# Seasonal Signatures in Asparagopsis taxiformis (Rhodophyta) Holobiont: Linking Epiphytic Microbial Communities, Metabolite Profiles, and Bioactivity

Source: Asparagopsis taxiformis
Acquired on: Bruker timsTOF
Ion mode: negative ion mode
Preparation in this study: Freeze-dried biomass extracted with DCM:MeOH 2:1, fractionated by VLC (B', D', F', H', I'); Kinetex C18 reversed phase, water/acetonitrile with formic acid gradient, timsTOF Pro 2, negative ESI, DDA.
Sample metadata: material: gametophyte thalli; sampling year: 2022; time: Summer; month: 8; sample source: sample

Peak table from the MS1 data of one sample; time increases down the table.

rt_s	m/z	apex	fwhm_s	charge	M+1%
25	178.8444	3.0e4	5	-	-
25	180.8420	3.0e4	5	-	-
27	253.0931	2.3e5	11	1	11
27	141.0169	2.0e5	7	1	5
27	160.8431	6.3e4	6	-	-
27	276.8204	5.2e4	9	-	-
27	274.8225	5.1e4	9	-	-
27	158.8451	3.3e4	6	-	-
27	226.8798	3.1e4	6	-	-
27	162.8411	3.0e4	6	-	-
27	313.1142	1.7e4	11	-	-
27	294.6896	1.4e4	14	-	-
27	127.0022	8.1e3	11	-	-
27	292.6915	4.5e3	13	-	-
29	182.8250	6.7e5	7	-	-
29	180.8271	3.5e5	7	-	-
29	184.8229	3.4e5	7	-	-
29	286.7314	1.0e5	7	-	-
29	284.7336	1.0e5	7	-	-
29	110.9757	8.0e4	7	-	-
29	262.7388	7.9e4	7	1	12
29	160.9220	7.5e4	7	-	-
29	162.9199	7.2e4	7	-	-
29	245.8083	6.3e4	7	1	14
29	333.0193	6.3e4	7	1	10
29	124.9914	4.2e4	9	-	-
29	163.8965	4.0e4	5	-	-
29	165.8945	3.9e4	7	-	-
29	282.7355	3.6e4	7	-	-
29	266.7348	3.4e4	5	-	-
29	288.7293	3.4e4	7	-	-
29	243.8102	3.0e4	5	-	-
29	260.7409	2.6e4	5	-	-
29	138.8752	2.5e4	7	-	-
29	201.9909	2.3e4	7	-	-
29	199.9929	2.3e4	7	-	-
29	296.6882	2.1e4	14	-	-
29	366.6447	1.8e4	5	-	-
29	298.6861	1.8e4	14	-	-
29	344.7441	1.8e4	7	-	-
29	136.8776	1.7e4	5	-	-
29	204.8967	1.2e4	7	-	-
29	202.8988	1.2e4	7	-	-
29	368.6426	1.1e4	5	-	-
29	218.7889	1.0e4	5	-	-
29	140.9192	9.7e3	11	-	-
29	298.8053	8.7e3	9	-	-
29	220.7869	8.4e3	5	-	-
29	302.9339	7.8e3	7	-	-
29	304.9321	7.8e3	9	-	-
29	198.8843	6.4e3	7	-	-
29	196.8870	4.7e3	7	-	-
29	365.0319	4.7e3	7	-	-
29	225.9029	4.6e3	7	-	-
29	300.8023	4.2e3	7	-	-
31	172.8430	4.5e6	7	1	1
31	170.8450	2.3e6	7	1	1
31	218.8312	2.1e6	7	1	1
31	216.8330	8.6e5	7	-	-
31	214.8351	4.4e5	7	-	-
31	264.8192	3.5e5	5	-	-
31	262.8212	3.4e5	7	-	-
31	266.8176	2.5e5	7	-	-
31	128.8932	2.3e5	7	-	-
31	130.8906	5.5e4	7	-	-
31	310.8076	5.1e4	7	-	-
31	242.8336	4.8e4	7	1	13
31	320.7393	2.9e4	7	-	-
31	318.7413	2.8e4	7	-	-
31	240.8357	2.4e4	7	1	16
31	283.0289	1.9e4	9	1	21
31	300.9392	1.9e4	7	-	-
31	298.9412	1.7e4	7	-	-
31	252.8002	1.6e4	7	-	-
31	220.9861	1.5e4	5	-	-
31	174.8813	1.5e4	5	-	-
31	192.8964	1.5e4	7	-	-
31	190.8985	1.4e4	7	-	-
31	406.7786	1.3e4	5	-	-
31	400.6526	1.2e4	7	-	-
31	346.7404	1.2e4	9	-	-
31	121.0294	1.1e4	5	-	-
31	322.9883	9.7e3	7	-	-
31	142.9173	9.2e3	11	-	-
31	402.6501	9.2e3	7	-	-
31	120.9097	9.2e3	11	-	-
31	211.0283	8.9e3	5	-	-
31	201.0043	8.8e3	11	-	-
31	378.7492	8.6e3	5	-	-
31	103.0037	8.6e3	7	-	-
31	192.9911	8.2e3	5	-	-
31	300.6835	7.5e3	14	-	-
31	417.0867	6.7e3	9	-	-
31	243.0624	6.6e3	9	-	-
31	300.7872	6.3e3	5	-	-
31	304.7296	5.9e3	7	-	-
31	222.9831	5.8e3	5	-	-
31	115.0763	5.5e3	9	-	-
31	326.8343	5.4e3	7	-	-
31	302.7316	5.2e3	7	-	-
